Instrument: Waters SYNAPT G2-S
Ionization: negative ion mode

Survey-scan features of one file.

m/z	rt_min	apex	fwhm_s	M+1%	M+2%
421.198	3.15	8.3e2	37	-	-
326.157	3.15	6.2e2	28	-	-
471.141	3.15	5.0e2	50	-	-
465.092	3.15	4.9e2	20	-	-
111.008	3.15	4.2e2	53	-	-
167.021	3.15	3.5e2	60	-	-
203.127	3.23	1.5e3	25	-	-
513.151	3.23	9.2e2	28	-	-
399.143	3.29	1.8e3	13	-	-
162.023	3.29	1.8e3	17	-	-
181.087	3.29	1.8e3	24	-	-
346.128	3.29	1.7e3	17	-	-
233.042	3.29	1.6e3	20	-	-
425.101	3.29	1.3e3	20	-	-
256.117	3.29	5.5e2	32	-	-
271.115	3.29	5.3e2	25	-	-
320.150	3.29	4.8e2	57	-	-
229.106	3.37	1.6e3	69	-	-
507.138	3.37	1.6e3	15	-	-
255.122	3.37	1.5e3	33	-	-
307.113	3.37	1.1e3	25	-	-
215.128	3.37	8.0e2	50	-	-
318.134	3.37	7.4e2	57	-	-
317.157	3.37	7.2e2	32	-	-
251.089	3.43	1.0e3	37	-	-
233.010	3.43	6.5e2	28	-	-
448.220	3.48	1.7e3	15	-	-
185.117	3.48	1.5e3	20	-	-
366.060	3.48	1.2e3	25	-	-
497.230	3.48	1.1e3	20	-	-
371.095	3.48	1.0e3	24	-	-
313.162	3.48	1.0e3	28	-	-
305.097	3.48	6.9e2	57	-	-
415.190	3.48	5.8e2	110	-	-
400.163	3.56	1.8e3	17	-	-
505.183	3.56	1.5e3	37	-	-
421.106	3.56	1.3e3	28	-	-
258.132	3.56	1.2e3	28	-	-
460.060	3.56	7.5e2	20	-	-
329.120	3.56	6.7e2	28	-	-
411.197	3.62	1.8e3	21	-	-
267.120	3.62	1.7e3	48	-	-
217.047	3.62	1.6e3	17	-	-
271.153	3.62	1.4e3	53	20	-
415.154	3.62	1.3e3	21	-	-
495.215	3.62	9.0e2	28	-	-
359.166	3.62	8.0e2	17	-	-
493.162	3.62	7.0e2	40	-	-
317.193	3.62	5.0e2	37	-	-
297.167	3.62	4.9e2	28	-	-
423.120	3.62	2.9e2	53	-	-
463.209	3.62	2.9e2	60	-	-
506.216	3.70	1.2e3	21	-	-
403.228	3.70	5.8e2	48	-	-
392.177	3.76	1.5e3	13	-	-
473.158	3.76	7.5e2	40	-	-
419.149	3.76	6.7e2	50	-	-
267.157	3.76	6.5e2	25	-	-
459.216	3.76	2.4e2	28	-	-
515.202	3.84	1.4e3	15	-	-
297.130	3.84	7.3e2	20	-	-
199.132	3.84	6.7e2	65	-	-
316.943	3.84	4.9e2	68	-	-
497.100	3.90	1.2e3	12	-	-
617.095	3.90	1.0e3	15	-	-
360.146	3.90	8.3e2	57	-	-
349.182	3.90	8.3e2	20	-	-
407.131	3.90	7.3e2	24	-	-
499.170	3.90	4.8e2	48	-	-
495.102	3.96	1.8e3	20	-	-
281.100	3.96	1.6e3	20	-	-
467.145	3.96	1.5e3	37	-	-
483.178	3.96	1.1e3	32	-	-
331.136	3.96	1.0e3	24	-	-
315.140	3.96	7.7e2	65	-	-
311.145	3.96	6.6e2	15	-	-
355.134	4.04	1.4e3	20	-	-
316.119	4.04	1.0e3	28	-	-
431.147	4.04	9.5e2	23	-	-
457.199	4.04	7.6e2	20	-	-
253.143	4.04	6.4e2	40	-	-
295.114	4.04	5.4e2	88	-	-
406.175	4.04	3.3e2	28	-	-
287.147	4.09	1.3e3	35	-	-
285.168	4.09	1.0e3	65	-	-
331.172	4.09	6.0e2	57	-	-
357.151	4.09	2.5e2	33	-	-
453.131	4.17	1.7e3	25	-	-
249.076	4.17	1.1e3	32	-	-
251.126	4.17	6.4e2	48	-	-
236.520	4.17	3.4e2	32	-	-
186.929	4.17	3.3e2	44	-	-
397.143	4.17	3.0e2	25	-	-
491.145	4.23	6.8e2	20	-	-
317.875	4.23	3.8e2	32	-	-
287.020	4.23	3.2e2	28	-	-
429.113	4.23	2.8e2	17	-	-
102.957	4.23	2.5e2	28	-	-
539.240	4.31	1.6e3	28	35	-
309.130	4.31	1.6e3	15	-	-
169.086	4.31	1.5e3	28	-	-
495.176	4.37	1.7e3	17	-	-
497.228	4.37	1.5e3	20	-	-
239.128	4.37	1.1e3	17	-	-
386.122	4.37	9.3e2	17	-	-
432.189	4.37	5.4e2	113	-	-
498.193	4.37	3.2e2	72	-	-
445.164	4.43	1.6e3	28	-	-
130.966	4.43	1.4e3	166	-	-
479.179	4.43	5.5e2	37	-	-
427.115	4.51	1.8e3	20	-	-
377.175	4.51	1.3e3	41	-	-
209.117	4.51	9.1e2	20	-	-
475.209	4.51	7.1e2	32	-	-
441.132	4.51	6.8e2	45	-	-
499.243	4.51	6.0e2	37	-	-
185.118	4.56	1.2e3	37	-	-
435.215	4.56	3.0e2	61	-	-
490.068	4.64	1.8e3	25	-	-
334.129	4.64	1.8e3	25	-	-
157.013	4.64	1.0e3	32	-	-
388.164	4.64	7.4e2	21	-	-
277.163	4.64	7.0e2	32	-	-
111.009	4.64	3.4e2	37	-	-
285.168	4.70	1.8e3	33	-	-
513.187	4.70	1.5e3	25	-	-
386.149	4.70	1.0e3	28	-	-
423.159	4.70	9.0e2	48	-	-
262.109	4.70	7.0e2	40	-	-
409.106	4.70	5.4e2	40	-	-
444.189	4.78	2.6e2	25	-	-
475.105	4.90	1.6e3	20	-	-
393.234	4.90	1.4e3	28	-	-
497.090	4.90	1.3e3	28	-	-
293.101	4.90	1.3e3	20	-	-
512.052	4.90	1.0e3	28	36	-
485.065	4.90	8.8e2	28	26	-
617.093	4.90	8.4e2	23	-	-
435.179	4.90	3.9e2	45	-	-
383.130	4.98	1.6e3	12	-	-
137.097	4.98	1.4e3	20	-	-
451.151	4.98	5.2e2	28	-	-
102.957	4.98	3.7e2	63	-	-
257.137	4.98	2.6e2	48	-	-
279.121	5.04	1.3e3	28	-	-
409.181	5.04	7.1e2	13	-	-
242.941	5.04	6.2e2	121	-	-
497.155	5.04	4.6e2	36	-	-
247.094	5.04	4.0e2	32	-	-
254.924	5.04	3.7e2	45	-	-
489.192	5.04	2.3e2	40	-	-
225.112	5.12	9.6e2	25	-	-
195.912	5.12	8.1e2	78	-	-
239.127	5.12	7.4e2	20	-	-
347.203	5.12	6.7e2	25	-	-
153.092	5.12	5.7e2	32	-	-
267.157	5.12	4.7e2	53	-	-
448.182	5.12	3.6e2	25	-	-
513.185	5.12	2.7e2	33	-	-
411.123	5.17	1.5e3	20	-	-
327.072	5.17	1.1e3	25	-	-
441.152	5.17	1.1e3	15	-	-
357.055	5.17	1.1e3	23	-	-
501.188	5.17	1.0e3	40	-	-
331.114	5.17	4.2e2	28	-	-
365.880	5.17	1.9e2	28	-	-
441.170	5.25	1.3e3	20	19	-
317.877	5.25	3.1e2	68	-	-
403.154	5.31	1.4e3	20	-	-
149.060	5.31	1.0e3	28	-	-
146.961	5.31	9.6e2	73	-	-
515.050	5.31	8.9e2	23	-	-
576.008	5.31	8.1e2	23	-	-
561.044	5.31	6.6e2	12	-	-
577.014	5.31	6.3e2	20	-	-
480.103	5.31	4.7e2	12	-	-
452.916	5.31	3.5e2	45	-	-
313.161	5.31	3.3e2	45	-	-
254.915	5.31	2.2e2	36	-	-
359.168	5.31	1.9e2	28	-	-
515.201	5.37	1.1e3	15	-	-
409.141	5.37	8.8e2	36	-	-
243.877	5.37	4.8e2	40	-	-
186.929	5.37	3.4e2	40	-	-
289.163	5.37	2.8e2	25	-	-
188.009	5.37	2.7e2	15	-	-
239.901	5.45	1.8e3	145	-	-
281.148	5.45	1.6e3	28	-	-
457.200	5.45	9.8e2	20	-	-
316.944	5.45	9.4e2	23	-	-
485.124	5.45	9.2e2	20	-	-
427.115	5.45	8.2e2	28	-	-
341.154	5.45	6.5e2	28	-	-
289.882	5.45	6.1e2	76	-	-
384.928	5.45	3.6e2	20	-	-
497.114	5.45	3.6e2	33	-	-
310.928	5.45	3.3e2	56	-	-
352.849	5.45	1.4e2	16	-	-
235.924	5.50	1.6e3	110	-	-
248.958	5.50	1.5e3	40	-	-
101.941	5.50	1.2e3	219	-	-
481.236	5.50	1.1e3	16	-	-
181.086	5.50	9.5e2	20	-	-
429.187	5.50	9.3e2	28	-	-
205.086	5.50	8.6e2	40	-	-
180.972	5.50	7.1e2	68	-	-
283.047	5.50	6.3e2	20	-	-
320.150	5.58	1.2e3	25	-	-
453.149	5.58	3.5e2	20	-	-
134.060	5.64	4.8e2	16	-	-
151.923	5.72	7.6e2	129	-	-
117.929	5.72	4.6e2	136	-	-
467.141	5.72	4.5e2	24	-	-
423.119	5.78	1.2e3	37	-	-
495.176	5.78	8.4e2	44	-	-
421.199	5.78	7.2e2	45	-	-
215.037	5.78	6.6e2	24	-	-
481.122	5.84	1.2e3	44	-	-
453.130	5.84	1.2e3	53	-	-
295.113	5.84	1.1e3	24	-	-
497.230	5.92	1.3e3	110	-	-
387.232	5.92	9.8e2	37	-	-
343.172	5.92	9.7e2	22	-	-
209.116	5.92	4.7e2	24	-	-
245.137	5.98	1.8e3	44	-	-
449.231	5.98	1.5e3	22	-	-
459.252	5.98	1.3e3	57	-	-
463.210	5.98	1.0e3	37	-	-
281.135	5.98	6.7e2	24	-	-
523.132	5.98	4.0e2	20	-	-
348.144	6.06	1.6e3	20	-	-
429.187	6.06	1.5e3	32	-	-
429.130	6.06	1.3e3	25	-	-
241.142	6.06	9.6e2	29	-	-
228.007	6.06	6.0e2	40	-	-
515.195	6.06	5.1e2	37	-	-
399.141	6.06	5.0e2	37	-	-
457.161	6.12	1.4e3	40	-	-
193.086	6.12	1.1e3	25	-	-
344.148	6.12	8.6e2	36	-	-
479.144	6.12	7.8e2	20	-	-
247.072	6.20	1.8e3	29	-	-
360.180	6.20	1.7e3	49	-	-
489.190	6.20	1.7e3	24	-	-
320.147	6.20	1.4e3	12	-	-
232.057	6.20	7.3e2	40	-	-
410.184	6.20	6.2e2	37	-	-
437.138	6.26	1.6e3	17	-	-
501.227	6.26	1.4e3	49	-	-
577.215	6.26	1.2e3	29	-	-
476.148	6.26	1.2e3	24	-	-
521.228	6.26	1.2e3	46	-	-
360.142	6.26	6.1e2	25	-	-
355.171	6.26	5.0e2	25	-	-
285.168	6.31	1.8e3	49	-	-
487.211	6.31	1.5e3	37	-	-
350.160	6.31	1.4e3	20	-	-
473.195	6.31	1.3e3	58	-	-
375.196	6.31	1.0e3	74	-	-
467.182	6.31	7.8e2	33	-	-
535.302	6.40	1.7e3	20	-	-
307.151	6.40	1.5e3	34	-	-
348.180	6.40	1.4e3	34	-	-
299.146	6.40	1.3e3	25	-	-
229.142	6.40	1.2e3	65	-	-
472.218	6.40	8.4e2	29	-	-
469.198	6.40	6.7e2	45	-	-
525.224	6.45	1.8e3	25	-	-
388.172	6.45	1.3e3	25	-	-
287.183	6.45	1.1e3	58	-	-
362.160	6.45	1.1e3	32	-	-
291.120	6.45	9.8e2	45	-	-
469.163	6.45	9.7e2	32	-	-
547.265	6.45	9.6e2	46	-	-
374.158	6.45	7.1e2	41	-	-
327.215	6.54	1.6e3	20	-	-
533.287	6.54	1.4e3	34	-	-
325.161	6.54	1.3e3	20	-	-
485.195	6.54	8.2e2	53	-	-
545.250	6.54	7.3e2	49	-	-
524.210	6.60	1.7e3	29	-	-
475.246	6.60	1.7e3	46	-	-
373.182	6.60	1.6e3	20	-	-
447.254	6.60	8.9e2	41	-	-
271.189	6.60	8.4e2	42	-	-
474.233	6.60	8.3e2	29	-	-
439.226	6.60	7.1e2	57	-	-
530.288	6.60	6.0e2	29	-	-
512.252	6.68	1.6e3	37	-	-
315.177	6.68	1.5e3	42	-	-
181.123	6.68	1.4e3	37	-	-
327.177	6.68	1.2e3	109	-	-
385.217	6.68	9.7e2	58	-	-
209.117	6.68	8.0e2	37	-	-
399.195	6.68	7.3e2	86	-	-
486.234	6.68	6.9e2	61	-	-
523.207	6.74	1.8e3	12	-	-
362.195	6.74	8.9e2	16	-	-
233.065	6.74	7.9e2	24	-	-
374.195	6.74	6.4e2	53	-	-
555.269	6.74	6.2e2	25	-	-
481.163	6.74	5.9e2	46	-	-
519.308	6.79	1.8e3	25	-	-
441.243	6.79	1.5e3	49	-	-
349.197	6.79	1.4e3	32	-	-
501.261	6.79	1.3e3	53	-	-
311.183	6.79	8.4e2	54	-	-
313.198	6.79	7.8e2	36	-	-
301.198	6.79	7.2e2	32	-	-
451.188	6.88	1.8e3	42	-	-
365.118	6.88	1.6e3	20	-	-
429.242	6.88	1.4e3	41	-	-
485.266	6.88	1.0e3	37	-	-
403.227	6.88	9.9e2	42	-	-
351.213	6.88	7.7e2	44	-	-
497.267	6.93	1.5e3	41	-	-
499.246	6.93	1.3e3	61	-	-
453.204	6.93	1.3e3	29	-	-
453.241	6.93	1.0e3	57	-	-
357.152	6.93	8.9e2	20	-	-
491.277	6.93	7.4e2	58	-	-
395.240	6.93	6.9e2	29	-	-
489.299	6.93	6.1e2	32	-	-
537.257	6.93	5.8e2	49	-	-
349.162	6.93	5.1e2	29	-	-
211.133	7.02	1.8e3	58	-	-
427.227	7.02	1.6e3	46	-	-
517.292	7.02	1.5e3	29	-	-
514.266	7.02	1.4e3	41	-	-
503.277	7.02	1.1e3	32	-	-
367.172	7.02	1.1e3	13	-	-
529.292	7.02	1.0e3	52	-	-
283.151	7.02	9.4e2	79	-	-
325.199	7.02	9.0e2	53	-	-
371.239	7.02	8.3e2	66	-	-
557.251	7.02	8.2e2	17	-	-
489.225	7.02	8.1e2	74	-	-
442.248	7.02	7.2e2	41	-	-
451.226	7.02	7.0e2	44	-	-
281.618	7.02	6.7e2	32	-	-
479.256	7.02	5.5e2	20	-	-
443.257	7.07	1.5e3	32	-	-
410.195	7.07	1.4e3	24	-	-
333.203	7.07	1.3e3	22	-	-
455.258	7.07	1.3e3	49	-	-
341.192	7.07	1.3e3	24	-	-
543.270	7.07	8.3e2	17	-	-
505.294	7.07	7.3e2	20	-	-
404.205	7.07	6.8e2	29	-	-
553.251	7.07	6.7e2	49	-	-
283.189	7.07	6.5e2	44	-	-
323.183	7.07	6.3e2	44	-	-
339.213	7.07	5.1e2	28	-	-
431.258	7.16	1.1e3	33	-	-
419.258	7.16	8.8e2	20	-	-
515.314	7.16	5.3e2	32	-	-
353.229	7.21	1.5e3	32	-	-
355.245	7.21	1.4e3	20	-	-
369.223	7.21	1.2e3	86	-	-
417.243	7.21	1.0e3	45	-	-
467.219	7.21	9.3e2	61	-	-
239.083	7.21	7.5e2	32	-	-
239.163	7.21	7.0e2	15	-	-
379.191	7.21	5.7e2	29	-	-
433.237	7.27	1.6e3	33	-	-
297.167	7.27	1.5e3	83	-	-
469.235	7.27	1.3e3	57	-	-
503.314	7.27	1.2e3	37	-	-
357.187	7.27	1.1e3	20	-	-
277.140	7.27	8.2e2	20	-	-
151.923	7.27	6.1e2	89	-	-
146.961	7.27	4.1e2	60	-	-
351.159	7.35	1.7e3	24	34	-
393.186	7.35	1.4e3	35	-	-
447.252	7.35	1.3e3	28	-	-
444.264	7.35	1.2e3	28	-	-
457.272	7.35	1.1e3	28	-	-
481.273	7.35	1.0e3	52	-	-
445.273	7.35	9.4e2	28	-	-
491.220	7.35	8.5e2	17	-	-
307.151	7.35	7.8e2	25	-	-
470.272	7.35	7.6e2	33	-	-
503.240	7.35	7.3e2	17	-	-
501.298	7.35	6.9e2	45	-	-
489.203	7.35	5.4e2	17	-	-
253.179	7.35	5.3e2	28	-	-
289.883	7.35	4.9e2	32	-	-
611.368	7.41	1.8e3	17	-	-
459.252	7.41	1.7e3	33	-	-
395.165	7.41	1.4e3	21	-	-
469.272	7.41	1.2e3	48	-	-
433.273	7.41	1.1e3	17	-	-
609.355	7.41	6.5e2	35	-	-
471.105	7.41	6.3e2	21	-	-
341.229	7.41	5.2e2	37	-	-
501.227	7.41	4.1e2	20	-	-
225.568	7.41	3.9e2	33	-	-
527.312	7.41	2.8e2	33	-	-
517.327	7.41	2.3e2	20	-	-
363.181	7.41	1.9e2	20	-	-
